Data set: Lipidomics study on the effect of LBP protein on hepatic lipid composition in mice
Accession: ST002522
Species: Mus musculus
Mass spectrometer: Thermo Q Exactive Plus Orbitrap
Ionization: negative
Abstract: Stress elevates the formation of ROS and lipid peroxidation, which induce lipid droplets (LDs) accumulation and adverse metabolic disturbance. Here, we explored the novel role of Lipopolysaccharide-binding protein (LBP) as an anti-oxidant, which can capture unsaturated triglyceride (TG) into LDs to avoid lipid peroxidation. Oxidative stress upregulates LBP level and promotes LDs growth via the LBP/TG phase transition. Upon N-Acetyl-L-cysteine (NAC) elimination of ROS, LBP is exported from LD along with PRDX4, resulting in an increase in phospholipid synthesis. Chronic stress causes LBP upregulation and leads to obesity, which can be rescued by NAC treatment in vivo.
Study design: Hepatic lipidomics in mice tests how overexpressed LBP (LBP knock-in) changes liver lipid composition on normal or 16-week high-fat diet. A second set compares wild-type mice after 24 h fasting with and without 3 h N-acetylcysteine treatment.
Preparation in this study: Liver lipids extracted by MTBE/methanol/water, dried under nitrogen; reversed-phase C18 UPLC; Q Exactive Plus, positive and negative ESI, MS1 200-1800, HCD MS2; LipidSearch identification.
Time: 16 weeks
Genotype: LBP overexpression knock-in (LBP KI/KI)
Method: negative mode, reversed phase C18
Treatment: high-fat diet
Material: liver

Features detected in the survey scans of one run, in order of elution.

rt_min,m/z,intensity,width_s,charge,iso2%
14.10,537.8973,5.8e4,90,-,-
14.10,712.8337,4.5e4,67,-,-
14.10,634.8874,4.4e4,73,-,-
14.10,227.1635,3.9e4,8,-,-
14.10,259.9321,3.6e4,41,-,-
14.13,694.6321,2.2e5,7,1,-
14.13,684.6040,1.2e5,7,-,-
14.13,686.6047,5.9e4,7,-,-
14.13,648.8506,4.8e4,37,-,-
14.13,221.8406,3.8e4,54,-,-
14.15,215.0638,4.4e4,7,-,-
14.15,301.5413,4.0e4,19,-,-
14.17,680.6163,2.7e5,6,-,-
14.17,523.0865,3.5e4,8,-,-
14.20,658.5879,1.7e5,7,-,-
14.20,646.8533,1.3e5,108,-,-
14.20,685.6066,9.6e4,8,-,-
14.22,820.5643,6.5e4,8,-,-
14.22,494.6144,4.2e4,32,-,-
14.22,360.9720,3.6e4,75,-,-
14.22,587.2366,3.5e4,13,-,-
14.24,788.5388,1.0e5,7,-,-
14.26,792.8558,6.0e4,160,-,-
14.26,330.8652,5.3e4,46,-,-
14.26,526.8656,3.5e4,12,-,-
14.26,650.7931,3.5e4,14,-,-
14.29,794.5487,2.5e5,8,1,-
14.29,223.0265,1.3e5,6,-,-
14.29,1473.3541,8.2e4,6,-,-
14.29,313.0763,4.5e4,6,-,-
14.29,730.8173,4.4e4,25,-,-
14.31,712.6420,1.7e5,7,1,-
14.31,503.8786,1.1e5,171,-,-
14.31,702.6134,1.0e5,7,-,-
14.31,222.9818,3.6e4,30,-,-
14.33,566.8999,6.1e4,173,-,-
14.33,472.3333,4.6e4,10,-,-
14.33,363.9398,4.0e4,46,-,-
14.33,574.8467,3.9e4,47,-,-
14.33,463.8773,3.7e4,78,-,-
